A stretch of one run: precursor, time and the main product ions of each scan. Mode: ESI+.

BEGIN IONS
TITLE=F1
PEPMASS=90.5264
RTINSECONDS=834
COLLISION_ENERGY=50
54.3129 84
56.4558 78
75.4062 100
77.2886 96
END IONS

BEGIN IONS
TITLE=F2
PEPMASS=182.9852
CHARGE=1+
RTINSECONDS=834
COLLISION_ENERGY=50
56.9429 10
58.9541 20
72.9378 27
75.0267 9
79.0216 8
90.9483 11
93.0370 15
95.0495 7
99.9804 11
113.9639 100
117.9907 80
118.9675 16
131.9743 44
136.0010 80
137.0020 10
141.0065 8
154.9901 9
159.0172 12
END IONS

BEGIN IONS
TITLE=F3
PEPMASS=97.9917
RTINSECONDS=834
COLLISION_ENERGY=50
56.0502 7
56.9655 100
79.0548 4
97.9916 2
END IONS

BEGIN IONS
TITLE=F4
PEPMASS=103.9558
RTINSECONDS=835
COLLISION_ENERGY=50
58.0381 10
58.0658 100
60.0452 10
60.9585 19
62.9297 73
63.0497 9
END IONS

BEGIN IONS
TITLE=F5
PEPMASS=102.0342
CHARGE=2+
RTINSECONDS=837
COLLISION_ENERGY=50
56.9655 100
58.5054 7
59.0611 80
60.0451 5
60.0815 3
67.5105 29
70.0132 12
74.0606 4
76.5158 15
79.0185 69
85.5210 4
88.0236 75
90.5264 7
97.0289 4
99.5316 14
141.5895 3
171.3697 3
188.8143 3
END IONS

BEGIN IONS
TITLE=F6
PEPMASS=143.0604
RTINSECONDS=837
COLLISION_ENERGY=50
55.0426 20
59.9309 38
60.9512 30
67.9792 19
96.0527 30
97.1034 22
101.0713 25
118.9677 100
118.9721 20
119.9879 50
120.0235 34
137.9986 39
END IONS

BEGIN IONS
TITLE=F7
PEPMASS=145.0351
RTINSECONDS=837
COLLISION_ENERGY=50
62.9297 36
103.9559 5
121.9663 100
122.0194 1
END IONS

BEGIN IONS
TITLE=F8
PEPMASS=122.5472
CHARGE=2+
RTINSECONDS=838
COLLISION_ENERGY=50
57.5305 23
60.7118 25
74.9483 31
75.0157 26
77.6961 29
82.0145 30
88.0235 34
88.3053 26
96.4607 25
100.0248 100
118.0350 41
151.0379 24
188.0435 32
197.5252 28
202.1395 28
222.6388 92
222.6515 48
222.6614 39
END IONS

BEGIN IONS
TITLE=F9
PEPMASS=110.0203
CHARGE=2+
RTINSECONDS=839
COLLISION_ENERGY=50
67.0549 2
77.9993 6
86.0069 5
86.5061 2
87.0046 100
89.5073 2
96.0098 20
97.5148 2
98.0139 1
98.5125 31
107.5176 2
110.0203 4
111.9688 2
113.9639 25
129.9791 1
131.9743 14
154.9900 3
END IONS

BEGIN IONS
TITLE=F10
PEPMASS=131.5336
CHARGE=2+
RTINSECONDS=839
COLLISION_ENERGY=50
50.6824 16
54.7253 21
57.0366 17
71.0607 18
81.4076 20
89.8724 22
92.8687 21
99.0038 75
122.0193 100
122.1502 19
142.0370 20
152.2661 20
208.5374 21
215.7632 20
222.6382 82
222.6528 41
222.6628 27
END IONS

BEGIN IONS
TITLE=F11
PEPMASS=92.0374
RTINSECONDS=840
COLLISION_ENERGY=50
52.0189 100
65.0267 14
65.0393 7
92.0376 10
END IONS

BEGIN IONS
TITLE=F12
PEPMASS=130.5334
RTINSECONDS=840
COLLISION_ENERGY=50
88.9530 24
92.0281 24
97.0079 100
124.9477 22
END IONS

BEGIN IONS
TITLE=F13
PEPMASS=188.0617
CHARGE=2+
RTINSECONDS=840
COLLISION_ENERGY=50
51.6061 18
52.2222 19
55.9351 22
57.0706 59
60.6061 19
79.8683 21
83.0860 32
88.0221 95
91.0984 18
123.9645 78
127.8710 18
137.2394 19
216.4948 18
221.4610 92
231.9951 100
249.3114 21
250.0055 83
281.5085 18
END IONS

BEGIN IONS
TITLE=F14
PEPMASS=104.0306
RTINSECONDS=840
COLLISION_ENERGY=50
58.0659 100
59.0389 9
60.0815 23
60.9585 12
62.9297 43
81.0149 14
END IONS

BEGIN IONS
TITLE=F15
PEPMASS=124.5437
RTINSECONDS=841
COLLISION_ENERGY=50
83.0150 19
83.0611 100
101.0255 52
107.0605 27
END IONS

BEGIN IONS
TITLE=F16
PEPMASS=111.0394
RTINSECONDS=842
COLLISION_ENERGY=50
72.9378 1
77.9993 6
87.0046 100
88.0047 7
96.0098 18
97.0099 7
99.0141 2
END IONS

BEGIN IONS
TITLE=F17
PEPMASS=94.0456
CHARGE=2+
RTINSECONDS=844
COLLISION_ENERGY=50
62.0245 3
71.0298 100
71.5302 2
80.0350 32
82.0145 1
82.5376 29
89.0401 1
91.5429 4
94.0455 5
100.0248 4
118.0352 2
END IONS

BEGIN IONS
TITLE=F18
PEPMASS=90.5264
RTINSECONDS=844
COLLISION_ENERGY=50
54.6996 74
61.1343 73
66.5262 69
72.0814 100
74.1394 75
80.4495 67
82.8112 82
END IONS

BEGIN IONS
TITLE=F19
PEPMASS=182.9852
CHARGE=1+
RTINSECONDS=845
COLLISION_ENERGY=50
56.9430 13
58.9541 22
72.9378 23
75.0267 7
79.0217 8
90.9482 13
93.0372 23
95.0496 7
99.9804 10
113.9639 90
117.9907 92
118.9676 12
118.9917 9
131.9743 38
136.0010 100
141.0065 16
154.9902 10
159.0168 16
END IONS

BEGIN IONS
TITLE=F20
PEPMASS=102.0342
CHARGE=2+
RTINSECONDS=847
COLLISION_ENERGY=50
56.9655 100
58.5054 6
59.0611 93
60.0451 8
61.3175 3
67.5106 25
70.0132 11
74.0607 9
76.5157 18
79.0184 95
82.5688 3
88.0236 76
90.5265 16
97.0291 5
99.5315 12
111.5291 3
153.4931 4
181.3055 4
END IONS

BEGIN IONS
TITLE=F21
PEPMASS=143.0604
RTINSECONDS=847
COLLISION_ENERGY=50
59.9311 42
60.9512 37
83.9809 30
96.0531 30
101.0714 71
118.9676 100
119.9879 28
120.0235 38
134.9606 30
137.9980 96
END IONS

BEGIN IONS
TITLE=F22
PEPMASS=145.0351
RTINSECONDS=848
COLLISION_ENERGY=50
62.9297 39
103.9559 5
121.9663 100
END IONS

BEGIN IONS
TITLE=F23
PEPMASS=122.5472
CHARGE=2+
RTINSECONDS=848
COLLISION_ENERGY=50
69.1755 29
74.3499 23
79.1859 24
82.0144 30
93.3745 22
96.6200 24
100.0249 100
103.1371 27
112.8687 27
144.6251 26
163.1588 24
174.0471 29
175.4086 24
191.1506 23
222.6315 31
222.6455 75
222.6560 53
END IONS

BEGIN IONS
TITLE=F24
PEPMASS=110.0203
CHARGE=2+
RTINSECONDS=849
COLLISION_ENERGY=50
67.0549 1
72.9378 1
77.9993 5
81.0704 1
86.0069 6
86.5062 3
87.0046 100
89.5074 2
90.9482 1
96.0097 17
97.5149 2
98.5124 33
110.0203 5
111.9687 1
113.9639 27
131.9743 14
154.9900 4
END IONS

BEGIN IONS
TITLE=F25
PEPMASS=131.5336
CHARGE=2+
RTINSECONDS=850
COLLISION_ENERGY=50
53.3470 18
55.2173 18
58.2868 21
77.4745 19
80.3659 19
91.6045 19
97.0082 18
99.0036 58
121.5824 22
122.0193 100
133.5650 23
138.6395 20
167.2042 19
176.5718 21
222.6342 58
222.6512 40
222.6611 28
262.6357 19
END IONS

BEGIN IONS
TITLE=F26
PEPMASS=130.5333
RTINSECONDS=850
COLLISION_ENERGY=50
81.9367 22
84.0242 24
97.0079 100
114.0269 26
END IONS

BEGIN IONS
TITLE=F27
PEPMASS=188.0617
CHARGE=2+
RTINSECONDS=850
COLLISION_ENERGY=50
50.5713 20
55.9352 30
57.0707 47
74.7573 20
80.0004 21
81.4858 20
83.0860 45
88.0221 98
104.0499 26
123.9645 82
139.1766 22
196.0643 22
221.4470 46
221.4606 95
231.9951 62
250.0058 100
255.0106 24
273.1377 22
END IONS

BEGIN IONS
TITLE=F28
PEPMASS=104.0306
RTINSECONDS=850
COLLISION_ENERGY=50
58.0659 100
60.0815 20
62.9298 67
81.0148 13
END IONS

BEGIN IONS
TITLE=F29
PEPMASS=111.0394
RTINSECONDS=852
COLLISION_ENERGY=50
77.9993 8
87.0045 100
88.0047 9
96.0097 13
97.0098 6
99.0140 2
108.9586 1
END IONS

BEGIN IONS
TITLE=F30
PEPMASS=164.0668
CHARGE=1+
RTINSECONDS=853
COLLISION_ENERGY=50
58.0546 1
70.0660 1
72.9376 1
82.0143 18
84.1017 1
100.0247 100
105.0337 10
113.9638 3
118.0351 50
123.0404 11
135.0309 1
141.0506 7
END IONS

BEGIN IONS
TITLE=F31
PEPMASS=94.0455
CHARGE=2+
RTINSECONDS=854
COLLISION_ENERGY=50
62.0245 4
71.0297 100
73.5324 1
80.0349 32
82.0144 2
82.5376 33
89.0402 1
91.5428 7
94.0456 5
100.0246 5
118.0352 2
END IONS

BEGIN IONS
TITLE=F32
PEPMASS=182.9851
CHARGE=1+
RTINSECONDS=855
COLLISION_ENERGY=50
56.9430 13
58.9541 24
72.9377 20
75.0267 9
79.0215 5
90.9481 7
93.0371 15
99.9804 16
113.9639 87
117.9906 96
118.9677 16
118.9915 10
131.9742 44
136.0010 100
137.0018 14
141.0065 14
154.9897 8
159.0168 17
END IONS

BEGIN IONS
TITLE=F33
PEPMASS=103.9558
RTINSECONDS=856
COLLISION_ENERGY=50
51.9921 12
58.0659 100
60.0814 27
60.9584 17
62.9298 96
END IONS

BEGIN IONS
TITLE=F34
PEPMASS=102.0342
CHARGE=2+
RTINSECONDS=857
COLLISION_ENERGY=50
56.9655 85
57.0707 3
58.5053 6
59.0611 100
60.0451 7
60.0816 4
67.5106 21
70.0133 15
74.0608 11
74.0970 3
76.5158 14
79.0184 69
88.0237 65
90.5263 19
92.8269 3
97.0289 4
99.5316 12
109.4283 3
END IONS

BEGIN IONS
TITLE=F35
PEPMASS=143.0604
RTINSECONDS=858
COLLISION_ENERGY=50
53.0061 37
53.9819 32
60.9512 57
72.9253 44
85.0653 36
101.0715 50
118.9678 100
119.9880 85
120.0241 43
137.9982 74
END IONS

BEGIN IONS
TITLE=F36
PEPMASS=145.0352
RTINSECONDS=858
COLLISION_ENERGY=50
62.9298 41
103.9560 5
121.9663 100
122.0194 1
END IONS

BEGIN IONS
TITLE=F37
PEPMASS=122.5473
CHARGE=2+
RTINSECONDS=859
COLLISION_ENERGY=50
53.4747 17
64.8426 17
82.0145 20
88.0237 20
100.0247 100
118.0354 29
134.7600 18
150.3259 17
222.6287 20
222.6487 67
222.6592 41
END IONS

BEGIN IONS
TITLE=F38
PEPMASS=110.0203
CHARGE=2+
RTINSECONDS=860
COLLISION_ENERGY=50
67.0549 2
77.9994 6
81.0706 1
86.0070 7
86.5062 2
87.0046 100
89.5071 4
96.0098 16
97.5147 2
98.5125 33
99.0142 1
110.0203 6
111.9687 2
113.9640 23
131.9744 16
154.9903 3
217.3718 6
217.3853 4
END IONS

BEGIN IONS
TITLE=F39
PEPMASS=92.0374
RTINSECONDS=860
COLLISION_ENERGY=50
52.0189 100
64.0190 9
65.0267 16
92.0374 13
END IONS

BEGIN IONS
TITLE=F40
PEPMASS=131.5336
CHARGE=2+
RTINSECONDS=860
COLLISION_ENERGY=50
57.0472 29
60.2571 26
75.6393 29
90.4919 30
99.0037 41
122.0193 99
135.7829 34
153.1137 30
157.2823 27
169.8103 34
170.3516 29
222.6380 100
222.6528 72
236.7111 30
256.9582 28
END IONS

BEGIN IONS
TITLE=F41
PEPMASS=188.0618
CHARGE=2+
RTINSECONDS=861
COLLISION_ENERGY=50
55.9351 15
56.9348 12
57.0706 23
62.2354 13
64.9279 13
83.0859 19
88.0221 73
90.3201 12
93.7044 12
122.9085 12
123.9644 39
211.3376 14
215.5658 12
218.6738 14
219.7775 100
231.9950 41
250.0052 40
257.9133 12
END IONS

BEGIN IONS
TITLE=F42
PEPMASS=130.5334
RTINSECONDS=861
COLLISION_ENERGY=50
52.9363 33
68.0356 35
88.9529 33
97.0080 100
END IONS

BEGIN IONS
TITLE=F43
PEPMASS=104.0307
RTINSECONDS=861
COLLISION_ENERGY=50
58.0659 100
60.0815 23
62.9298 78
81.0150 15
END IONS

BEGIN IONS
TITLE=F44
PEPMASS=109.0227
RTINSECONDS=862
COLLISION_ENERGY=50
67.0549 34
77.0015 18
85.0074 27
86.0069 100
END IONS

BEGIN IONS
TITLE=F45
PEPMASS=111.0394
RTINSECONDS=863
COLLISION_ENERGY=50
72.9377 2
77.9994 5
87.0046 100
88.0047 9
96.0098 18
97.0100 7
99.0135 1
END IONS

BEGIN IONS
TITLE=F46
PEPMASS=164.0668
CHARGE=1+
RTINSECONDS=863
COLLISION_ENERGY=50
50.0448 1
72.9379 2
82.0144 18
95.0495 2
100.0248 100
105.0339 12
113.9640 2
118.0352 46
123.0405 12
140.9728 2
141.0510 6
144.1210 2
END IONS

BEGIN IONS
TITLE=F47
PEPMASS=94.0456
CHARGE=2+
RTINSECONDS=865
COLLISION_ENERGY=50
62.0246 3
71.0297 100
71.5300 1
73.5324 1
80.0350 33
82.0143 2
82.5377 35
91.5428 6
94.0454 4
100.0248 3
118.0352 2
END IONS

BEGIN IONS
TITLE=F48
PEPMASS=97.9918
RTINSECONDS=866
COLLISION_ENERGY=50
56.0502 10
56.9655 100
68.9418 4
74.9161 4
79.0548 5
END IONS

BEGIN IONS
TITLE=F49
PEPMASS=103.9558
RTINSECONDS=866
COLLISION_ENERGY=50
58.0659 100
60.0815 34
60.9584 17
62.9298 75
90.0200 10
END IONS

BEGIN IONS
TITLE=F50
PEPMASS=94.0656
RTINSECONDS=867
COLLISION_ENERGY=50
62.0245 3
71.0297 100
80.0350 25
82.0143 1
94.0656 44
END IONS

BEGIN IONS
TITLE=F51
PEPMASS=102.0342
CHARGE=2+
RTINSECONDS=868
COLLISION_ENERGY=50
55.0550 4
56.9655 82
59.0611 100
60.0452 7
60.0814 4
60.9584 4
67.5105 24
70.0132 15
74.0608 14
76.5158 15
79.0184 62
81.5210 4
88.0237 54
90.5264 14
96.2248 3
97.0288 4
97.9919 3
99.5315 10
END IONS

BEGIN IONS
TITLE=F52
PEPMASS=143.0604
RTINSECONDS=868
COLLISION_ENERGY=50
53.0393 32
59.9310 33
101.0712 72
102.0680 24
118.9674 100
119.9878 30
137.9983 67
END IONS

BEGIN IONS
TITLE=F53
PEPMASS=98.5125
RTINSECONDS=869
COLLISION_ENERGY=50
56.0501 4
56.9655 100
60.9546 3
END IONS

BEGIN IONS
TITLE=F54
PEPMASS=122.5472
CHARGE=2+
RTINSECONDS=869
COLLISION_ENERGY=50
50.4667 13
50.6103 15
51.4100 15
51.8553 14
56.9927 14
63.5334 15
79.0548 14
82.0145 19
88.0238 13
89.4838 14
92.1782 14
99.1932 16
100.0247 74
118.0350 42
136.7435 14
141.8226 14
163.6328 15
220.4727 100
END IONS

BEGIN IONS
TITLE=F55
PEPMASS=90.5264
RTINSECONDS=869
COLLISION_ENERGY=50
54.0449 68
62.0028 73
63.9972 77
72.0815 100
74.0045 71
82.9673 92
END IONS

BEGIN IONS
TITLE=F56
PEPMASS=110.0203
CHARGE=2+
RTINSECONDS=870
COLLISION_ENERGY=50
67.0548 1
77.9993 7
86.0069 7
86.5061 3
87.0045 100
89.5071 3
95.0120 2
95.5111 1
96.0097 20
97.5147 2
98.0139 2
98.5124 30
110.0203 6
111.9686 2
113.9639 26
131.9743 16
154.9902 4
219.2743 8
END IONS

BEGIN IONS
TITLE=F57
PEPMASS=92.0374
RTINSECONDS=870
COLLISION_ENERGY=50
52.0189 100
57.0214 6
64.0878 6
64.9796 5
65.0267 12
65.0395 6
92.0373 12
END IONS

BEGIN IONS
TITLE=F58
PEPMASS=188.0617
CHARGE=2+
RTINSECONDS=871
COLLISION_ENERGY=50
50.0688 14
57.0706 16
65.2761 11
80.9485 13
83.0860 27
88.0221 100
109.9639 11
123.9644 42
146.9801 12
159.6508 12
189.9928 13
196.6230 13
219.7146 20
219.7272 84
231.9949 46
241.8916 12
250.0055 39
294.6228 12
END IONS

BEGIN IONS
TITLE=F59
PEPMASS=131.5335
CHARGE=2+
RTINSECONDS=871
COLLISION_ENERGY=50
50.1098 26
57.2937 24
77.3402 26
77.9256 30
80.2721 26
82.2068 29
85.5938 24
90.9037 34
91.0296 30
99.0036 54
122.0193 100
124.3075 28
145.0349 30
214.9182 26
222.6320 28
222.6468 91
222.6577 48
257.6466 27
END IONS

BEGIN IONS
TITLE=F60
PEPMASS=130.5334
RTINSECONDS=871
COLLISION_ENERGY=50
74.0969 39
79.9978 34
88.9529 47
97.0080 100
99.8822 32
END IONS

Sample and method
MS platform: Thermo Q Exactive HF hybrid Orbitrap
Study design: Particulate metabolites were measured in surface seawater near the Hawaiian coast during a volcanic eruption. Stations differ in impact from lava-driven upwelling, with one station inside a phytoplankton bloom and another oligotrophic. The study asks how community metabolism differs between them.
Run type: pooled QC
This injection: material: Phytoplankton
Data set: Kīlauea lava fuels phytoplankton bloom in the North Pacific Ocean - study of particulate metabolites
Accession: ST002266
